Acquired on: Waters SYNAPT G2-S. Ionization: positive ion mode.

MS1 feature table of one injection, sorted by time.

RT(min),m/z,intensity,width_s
5.87,143.086,1.1e3,33
5.87,425.142,1.0e3,41
5.87,183.117,9.1e2,28
5.87,236.169,8.8e2,28
5.87,193.124,7.3e2,28
5.87,229.156,6.1e2,28
5.93,309.130,1.1e3,13
5.93,217.122,1.1e3,20
5.93,125.987,1.1e3,150
5.93,185.132,8.4e2,37
5.93,205.123,6.9e2,24
5.93,201.956,4.9e2,51
6.01,229.141,1.4e3,37
6.01,201.127,1.3e3,32
6.01,138.055,9.2e2,20
6.01,245.117,8.9e2,17
6.07,168.103,1.2e3,17
6.07,247.095,6.8e2,37
6.07,231.137,5.8e2,28
6.15,117.070,1.3e3,37
6.15,161.096,1.3e3,45
6.15,173.132,1.1e3,33
6.20,107.086,1.2e3,29
6.20,233.154,1.1e3,29
6.20,219.137,1.1e3,24
6.20,115.965,1.1e3,104
6.20,182.059,8.5e2,20
6.26,203.143,1.2e3,37
6.26,233.078,7.7e2,29
6.35,261.148,1.1e3,42
6.41,393.224,1.2e3,46
6.49,247.169,1.3e3,61
6.49,128.063,1.2e3,83
6.55,147.080,1.4e3,53
6.55,237.184,1.3e3,54
6.63,109.101,1.1e3,66
6.69,149.132,1.2e3,78
6.69,173.133,1.1e3,36
6.69,107.086,1.0e3,32
6.75,321.168,9.6e2,20
